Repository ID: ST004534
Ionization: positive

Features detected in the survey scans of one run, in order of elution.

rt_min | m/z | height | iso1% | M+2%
0.67 | 487.448 | 2.3e4 | 51 | -
0.67 | 453.244 | 2.3e4 | - | -
0.67 | 456.244 | 2.2e4 | - | -
0.67 | 482.861 | 1.8e4 | - | -
0.67 | 453.523 | 1.5e4 | - | -
0.67 | 496.338 | 1.3e4 | - | -
0.67 | 484.311 | 1.3e4 | - | -
0.68 | 466.395 | 6.0e4 | - | -
0.68 | 497.361 | 5.9e4 | 38 | -
0.68 | 463.167 | 5.6e4 | - | -
0.68 | 465.163 | 3.3e4 | - | -
0.68 | 461.175 | 3.2e4 | - | -
0.68 | 476.409 | 3.1e4 | - | -
0.68 | 465.466 | 3.0e4 | - | -
0.68 | 477.249 | 2.9e4 | - | -
0.68 | 486.113 | 2.9e4 | - | -
0.68 | 489.864 | 2.7e4 | - | -
0.68 | 493.279 | 2.5e4 | - | -
0.68 | 473.362 | 2.5e4 | - | -
0.68 | 494.428 | 2.4e4 | - | -
0.68 | 462.235 | 2.3e4 | - | -
0.68 | 461.431 | 2.2e4 | 81 | -
0.68 | 452.454 | 1.8e4 | - | -
0.68 | 489.356 | 1.7e4 | - | -
0.68 | 484.331 | 1.3e4 | - | -
0.73 | 536.923 | 5.7e4 | - | -
0.73 | 542.372 | 5.2e4 | - | -
0.73 | 525.011 | 4.8e4 | - | -
0.73 | 546.926 | 4.5e4 | - | -
0.73 | 519.905 | 4.5e4 | - | -
0.73 | 519.138 | 4.4e4 | - | -
0.74 | 509.404 | 5.6e4 | - | -
0.74 | 508.990 | 5.2e4 | - | -
0.74 | 514.337 | 4.8e4 | - | -
0.75 | 534.559 | 5.9e4 | - | -
0.75 | 501.282 | 5.5e4 | - | -
0.75 | 522.338 | 4.9e4 | - | -
0.76 | 522.271 | 5.7e4 | - | -
0.76 | 513.376 | 5.2e4 | - | -
0.76 | 526.314 | 5.1e4 | - | -
0.76 | 545.575 | 5.1e4 | - | -
0.78 | 532.154 | 5.6e4 | - | -
0.78 | 516.512 | 5.4e4 | - | -
0.78 | 530.273 | 5.3e4 | - | -
0.78 | 502.123 | 5.3e4 | - | -
0.78 | 512.218 | 5.2e4 | - | -
0.78 | 500.256 | 4.2e4 | - | -
0.78 | 510.436 | 4.0e4 | - | -
0.79 | 505.460 | 5.7e4 | - | -
0.79 | 532.237 | 5.7e4 | - | -
0.79 | 537.617 | 5.2e4 | - | -
0.80 | 509.225 | 5.7e4 | - | -
0.80 | 520.242 | 5.6e4 | - | -
0.81 | 524.248 | 5.9e4 | - | -
0.81 | 515.908 | 4.4e4 | - | -
0.81 | 500.279 | 4.3e4 | - | -
0.82 | 522.439 | 5.7e4 | - | -
0.84 | 508.477 | 5.9e4 | - | -
0.84 | 501.163 | 4.1e4 | - | -
0.85 | 523.038 | 5.4e4 | - | -
0.90 | 555.472 | 5.8e4 | - | -
0.90 | 563.347 | 4.6e4 | - | -
0.91 | 567.528 | 5.6e4 | - | -
0.92 | 557.308 | 5.6e4 | - | -
0.93 | 592.607 | 5.5e4 | - | -
0.94 | 580.601 | 5.3e4 | - | -
0.94 | 560.270 | 5.0e4 | - | -
0.95 | 558.874 | 4.4e4 | - | -
0.97 | 572.483 | 6.0e4 | - | -
0.97 | 550.519 | 5.8e4 | - | -
1.00 | 552.400 | 5.5e4 | - | -
1.00 | 563.405 | 5.5e4 | - | -
1.00 | 568.476 | 5.2e4 | - | -
1.01 | 555.439 | 5.4e4 | - | -
2.06 | 911.607 | 5.3e4 | - | -
2.07 | 927.953 | 4.9e4 | - | -
2.08 | 900.548 | 5.0e4 | - | -
2.13 | 922.170 | 5.9e4 | - | -
2.14 | 925.276 | 4.4e4 | - | -
2.14 | 929.170 | 4.3e4 | - | -
2.15 | 940.304 | 4.7e4 | - | -
2.17 | 918.974 | 5.7e4 | - | -
2.17 | 945.508 | 4.7e4 | - | -
2.23 | 969.265 | 5.8e4 | - | -
2.23 | 976.078 | 4.1e4 | 116 | -
2.23 | 960.149 | 3.7e4 | - | -
2.23 | 996.032 | 3.1e4 | - | -
2.24 | 955.332 | 3.8e4 | - | -
2.24 | 998.220 | 2.7e4 | - | -
2.25 | 968.562 | 4.4e4 | - | -
2.25 | 975.299 | 4.1e4 | - | -
2.26 | 962.997 | 4.5e4 | - | -
2.26 | 979.509 | 4.1e4 | - | -
2.26 | 973.257 | 3.3e4 | - | -
2.27 | 987.043 | 5.8e4 | - | -
2.27 | 975.707 | 5.0e4 | - | -
2.27 | 963.710 | 5.0e4 | - | -
2.27 | 968.635 | 4.5e4 | - | -
2.27 | 968.147 | 3.6e4 | - | -
2.27 | 958.053 | 3.4e4 | - | -
2.27 | 958.947 | 3.3e4 | - | -
2.27 | 977.602 | 2.8e4 | - | -
2.29 | 992.743 | 6.0e4 | - | -
2.29 | 985.642 | 5.1e4 | - | -
2.29 | 956.194 | 3.0e4 | - | -
2.29 | 956.118 | 2.8e4 | - | -
2.30 | 998.095 | 3.3e4 | - | -
2.30 | 997.625 | 3.0e4 | - | -
2.31 | 984.973 | 5.2e4 | - | -
2.31 | 973.519 | 4.5e4 | - | -
2.31 | 985.681 | 4.4e4 | - | -
2.31 | 972.516 | 4.0e4 | - | -
2.31 | 953.365 | 3.9e4 | - | -
2.31 | 975.981 | 3.4e4 | - | -
2.31 | 995.959 | 3.0e4 | - | -
2.31 | 975.163 | 2.1e4 | - | -
2.32 | 961.601 | 5.4e4 | - | -
2.32 | 990.511 | 3.8e4 | - | -
2.32 | 975.102 | 3.0e4 | - | -
2.33 | 955.247 | 3.6e4 | - | -
2.33 | 982.958 | 2.9e4 | - | -
2.33 | 968.938 | 2.2e4 | - | -
2.34 | 976.773 | 5.7e4 | - | -
2.34 | 983.994 | 5.7e4 | - | -
2.34 | 953.071 | 4.0e4 | - | -
2.34 | 955.070 | 3.6e4 | - | -
2.34 | 991.569 | 2.9e4 | - | -
2.36 | 976.225 | 3.3e4 | - | -
2.36 | 951.062 | 2.3e4 | - | -
2.39 | 1002.517 | 3.7e4 | - | -
2.39 | 1020.111 | 3.0e4 | - | -
2.39 | 1021.680 | 2.0e4 | - | -
2.41 | 1013.451 | 3.8e4 | - | -
2.41 | 1028.719 | 3.5e4 | - | -
2.41 | 1049.645 | 3.0e4 | - | -
2.41 | 1031.514 | 2.8e4 | - | -
2.42 | 1014.546 | 5.4e4 | - | -
2.42 | 1031.374 | 4.4e4 | - | -
2.42 | 1018.892 | 4.3e4 | - | -
2.42 | 1024.504 | 3.6e4 | - | -
2.42 | 1014.260 | 2.9e4 | - | -
2.42 | 1022.058 | 2.0e4 | - | -
2.43 | 1021.510 | 3.5e4 | - | -
2.44 | 1031.211 | 2.5e4 | - | -
2.44 | 1007.727 | 2.4e4 | - | -
2.44 | 1040.130 | 2.4e4 | - | -
2.44 | 1040.045 | 2.4e4 | - | -
2.45 | 1016.542 | 5.3e4 | - | -
2.45 | 1005.707 | 4.7e4 | - | -
2.45 | 1009.591 | 4.0e4 | 75 | -
2.45 | 1008.800 | 4.0e4 | - | -
2.45 | 1023.498 | 3.7e4 | - | -
2.45 | 1004.056 | 3.2e4 | - | -
2.45 | 1039.067 | 3.2e4 | - | -
2.45 | 1043.970 | 3.1e4 | - | -
2.45 | 1004.518 | 3.1e4 | - | -
2.45 | 1029.518 | 2.9e4 | - | -
2.45 | 1011.320 | 2.5e4 | - | -
2.45 | 1027.952 | 2.4e4 | - | -
2.45 | 1014.832 | 2.3e4 | - | -
2.46 | 1023.654 | 4.9e4 | - | -
2.46 | 1047.879 | 3.9e4 | - | -
2.46 | 1014.612 | 2.7e4 | - | -
2.48 | 1023.853 | 5.2e4 | - | -
2.48 | 1010.855 | 5.1e4 | - | -
2.48 | 1019.345 | 4.9e4 | - | -
2.48 | 1045.591 | 3.9e4 | - | -
2.48 | 1022.508 | 3.7e4 | - | -
2.48 | 1013.761 | 3.5e4 | - | -
2.48 | 1028.662 | 3.3e4 | - | -
2.48 | 1010.122 | 3.0e4 | - | -
2.48 | 1015.128 | 3.0e4 | - | -
2.48 | 1002.368 | 2.9e4 | - | -
2.48 | 1009.677 | 2.5e4 | - | -
2.49 | 1006.518 | 4.5e4 | - | -
2.49 | 1028.957 | 2.9e4 | 88 | -
2.49 | 1039.702 | 2.9e4 | - | -
2.50 | 1017.410 | 5.9e4 | - | -
2.50 | 1021.419 | 5.6e4 | - | -
2.50 | 1040.963 | 5.0e4 | - | -
2.50 | 1007.081 | 4.1e4 | - | -
2.50 | 1001.229 | 3.2e4 | - | -
2.50 | 1010.058 | 2.9e4 | - | -
2.50 | 1024.229 | 2.2e4 | - | -
2.51 | 1026.888 | 4.0e4 | - | -
2.51 | 1032.985 | 3.8e4 | - | -
2.51 | 1024.443 | 3.6e4 | - | -
2.51 | 1045.645 | 3.3e4 | - | -
2.51 | 1024.866 | 2.6e4 | - | -
2.51 | 1032.034 | 2.1e4 | - | -
2.51 | 1021.972 | 1.8e4 | - | -
2.52 | 1016.566 | 5.2e4 | - | -
2.52 | 1003.369 | 3.3e4 | - | -
2.56 | 1075.366 | 5.2e4 | - | -
2.56 | 1060.939 | 3.5e4 | - | -
2.56 | 1067.431 | 3.4e4 | - | -
2.56 | 1062.540 | 2.1e4 | - | -
2.56 | 1064.255 | 1.9e4 | - | -
2.56 | 1089.827 | 1.7e4 | - | -
2.56 | 1070.122 | 1.5e4 | - | -
2.57 | 1062.321 | 4.3e4 | - | -
2.57 | 1051.731 | 4.0e4 | - | -
2.57 | 1061.014 | 2.5e4 | - | -
2.57 | 1099.739 | 2.3e4 | - | -
2.57 | 1067.857 | 2.3e4 | - | -
2.57 | 1099.155 | 9.5e3 | - | -
2.58 | 1066.732 | 5.0e4 | - | -
2.58 | 1083.772 | 4.9e4 | - | -
2.58 | 1061.944 | 4.5e4 | - | -
2.58 | 1068.924 | 4.3e4 | - | -
2.58 | 1083.009 | 3.8e4 | 77 | -
2.58 | 1051.807 | 3.8e4 | - | -
2.58 | 1064.808 | 3.8e4 | - | -
2.58 | 1057.914 | 3.3e4 | - | -
2.58 | 1061.258 | 3.1e4 | - | -
2.58 | 1068.247 | 2.7e4 | - | -
2.58 | 1083.869 | 2.7e4 | - | -
2.58 | 1062.467 | 2.3e4 | - | -
2.58 | 1099.801 | 2.2e4 | - | -
2.58 | 1088.466 | 2.2e4 | 79 | -
2.58 | 1063.405 | 2.1e4 | - | -
2.58 | 1052.092 | 1.7e4 | - | -
2.60 | 1092.449 | 4.0e4 | - | -
2.60 | 1054.906 | 3.7e4 | - | -
2.60 | 1060.846 | 3.1e4 | - | -
2.60 | 1088.816 | 3.0e4 | - | -
2.60 | 1051.166 | 2.8e4 | 54 | -
2.60 | 1071.429 | 2.5e4 | - | -
2.60 | 1050.531 | 2.2e4 | - | -
2.60 | 1091.073 | 1.9e4 | - | -
2.60 | 1081.098 | 1.9e4 | - | -
2.60 | 1080.517 | 1.7e4 | - | -
2.60 | 1057.537 | 1.7e4 | - | -
2.60 | 1067.663 | 1.6e4 | 232 | -
2.60 | 1094.758 | 1.5e4 | - | -
2.61 | 1063.627 | 5.1e4 | - | -
2.61 | 1080.991 | 5.0e4 | - | -
2.61 | 1063.476 | 4.3e4 | - | -
2.61 | 1065.255 | 3.0e4 | - | -
2.61 | 1073.020 | 2.9e4 | - | -
2.61 | 1091.548 | 2.4e4 | - | -
2.61 | 1065.707 | 2.3e4 | - | -
2.61 | 1061.084 | 2.1e4 | - | -
2.61 | 1095.503 | 2.1e4 | - | -
2.61 | 1084.144 | 2.0e4 | 90 | -
2.61 | 1092.684 | 1.8e4 | - | -
2.61 | 1099.035 | 1.6e4 | - | -
2.61 | 1053.839 | 1.3e4 | - | -
2.62 | 1096.576 | 5.0e4 | - | -
2.62 | 1091.696 | 3.6e4 | - | -
2.62 | 1065.477 | 2.9e4 | - | -
2.62 | 1077.230 | 2.4e4 | - | -
2.62 | 1095.884 | 2.1e4 | - | -
2.62 | 1056.113 | 2.1e4 | - | -
2.62 | 1087.466 | 2.1e4 | 88 | -
2.62 | 1052.619 | 1.9e4 | - | -
2.63 | 1056.521 | 5.4e4 | - | -
2.63 | 1094.939 | 5.0e4 | 78 | -
2.63 | 1092.993 | 3.5e4 | - | -
2.63 | 1096.047 | 3.3e4 | - | -
2.63 | 1075.297 | 2.6e4 | - | -
2.63 | 1077.050 | 2.2e4 | - | -
2.63 | 1064.042 | 1.8e4 | - | -
2.63 | 1094.869 | 1.7e4 | - | -
2.63 | 1051.278 | 1.4e4 | - | -
2.64 | 1090.911 | 5.2e4 | - | -
2.64 | 1060.299 | 4.1e4 | - | -
2.64 | 1088.897 | 3.1e4 | - | -
2.64 | 1053.091 | 3.1e4 | - | -
2.64 | 1069.930 | 2.9e4 | 74 | -
2.64 | 1051.549 | 2.7e4 | - | -
2.64 | 1055.914 | 2.7e4 | - | -
2.64 | 1070.259 | 2.6e4 | 125 | -
2.64 | 1088.973 | 2.5e4 | - | -
2.64 | 1091.644 | 2.3e4 | - | -
2.64 | 1069.864 | 2.1e4 | - | -
2.64 | 1091.749 | 2.0e4 | - | -
2.64 | 1081.510 | 1.5e4 | 209 | -
2.65 | 1068.996 | 5.3e4 | - | -
2.65 | 1062.801 | 4.8e4 | - | -
2.65 | 1058.921 | 4.4e4 | - | -
2.65 | 1085.473 | 4.0e4 | - | -
2.65 | 1068.434 | 3.8e4 | 59 | -
2.65 | 1085.553 | 3.6e4 | - | -
2.65 | 1090.834 | 2.7e4 | - | -
2.65 | 1050.737 | 2.6e4 | - | -
2.65 | 1050.489 | 2.5e4 | - | -
2.65 | 1083.405 | 2.5e4 | - | -
2.65 | 1085.878 | 2.4e4 | - | -
2.65 | 1099.268 | 2.2e4 | - | -
2.65 | 1073.175 | 2.1e4 | - | -
2.65 | 1097.887 | 2.1e4 | - | -
2.65 | 1059.074 | 1.9e4 | - | -
2.65 | 1098.964 | 1.8e4 | - | -
2.65 | 1098.164 | 1.7e4 | - | -
2.65 | 1092.524 | 1.1e4 | 236 | -
2.67 | 1059.003 | 4.2e4 | 58 | -
2.67 | 1078.299 | 3.3e4 | - | -
2.67 | 1065.113 | 3.0e4 | - | -
2.67 | 1074.022 | 2.9e4 | - | -
2.67 | 1054.142 | 2.8e4 | 48 | -
2.67 | 1064.636 | 2.8e4 | - | -
2.67 | 1093.863 | 2.5e4 | - | -
2.67 | 1094.000 | 2.3e4 | - | -
2.67 | 1079.452 | 2.3e4 | 85 | -
2.67 | 1057.105 | 2.0e4 | - | -
2.67 | 1098.287 | 1.9e4 | - | -
2.67 | 1066.177 | 1.4e4 | - | -
2.68 | 1080.920 | 5.2e4 | - | -
2.68 | 1091.004 | 4.9e4 | - | -
2.68 | 1095.352 | 4.2e4 | - | -
2.68 | 1064.699 | 3.1e4 | - | -
2.68 | 1086.024 | 2.0e4 | 118 | -
2.69 | 1094.691 | 5.9e4 | - | -
2.69 | 1059.273 | 4.4e4 | - | -
2.69 | 1098.793 | 4.1e4 | - | -
2.69 | 1056.983 | 3.7e4 | - | -
2.69 | 1090.687 | 3.3e4 | - | -
2.69 | 1084.470 | 3.3e4 | - | -
2.69 | 1061.501 | 2.7e4 | - | -
2.69 | 1096.954 | 2.2e4 | - | -
2.69 | 1051.437 | 1.4e4 | - | -
2.73 | 1135.260 | 3.6e4 | - | -
2.74 | 1109.900 | 4.1e4 | - | -
2.75 | 1109.965 | 5.9e4 | - | -
2.75 | 1140.983 | 4.1e4 | - | -
2.75 | 1105.306 | 3.9e4 | - | -
2.75 | 1141.949 | 3.6e4 | - | -
2.76 | 1143.249 | 5.9e4 | - | -
2.76 | 1128.387 | 4.7e4 | - | -
2.76 | 1141.254 | 3.7e4 | - | -
2.76 | 1118.509 | 3.6e4 | - | -
2.76 | 1100.296 | 3.4e4 | - | -
2.77 | 1143.812 | 5.2e4 | - | -
2.77 | 1119.886 | 3.4e4 | - | -
2.79 | 1122.356 | 5.2e4 | - | -
2.79 | 1129.662 | 4.4e4 | - | -
2.79 | 1102.306 | 3.7e4 | - | -
2.80 | 1124.315 | 5.2e4 | - | -
2.80 | 1148.650 | 5.1e4 | - | -
2.80 | 1139.218 | 4.5e4 | - | -
2.80 | 1121.967 | 3.5e4 | - | -
2.81 | 1142.264 | 3.8e4 | - | -
2.82 | 1144.064 | 2.8e4 | - | -
2.83 | 1108.016 | 5.3e4 | - | -
2.83 | 1148.780 | 4.6e4 | - | -
2.83 | 1117.572 | 3.8e4 | 100 | -
2.84 | 1131.687 | 5.0e4 | - | -
2.84 | 1113.822 | 4.6e4 | - | -
2.84 | 1103.309 | 4.2e4 | - | -
2.84 | 1129.719 | 3.9e4 | - | -
2.86 | 1120.273 | 4.9e4 | - | -
2.86 | 1119.437 | 4.4e4 | - | -
2.89 | 1189.265 | 5.8e4 | - | -
2.92 | 1174.747 | 5.6e4 | - | -
2.92 | 1161.850 | 4.4e4 | - | -
2.93 | 1163.335 | 5.9e4 | 102 | -
2.93 | 1152.706 | 5.0e4 | 102 | -
2.93 | 1173.667 | 4.3e4 | - | -
2.95 | 1157.526 | 5.1e4 | - | -
2.95 | 1181.897 | 4.4e4 | - | -
2.95 | 1165.952 | 4.2e4 | - | -
2.96 | 1159.228 | 5.5e4 | - | -
2.96 | 1157.084 | 5.1e4 | - | -
3.01 | 1185.417 | 4.3e4 | - | -
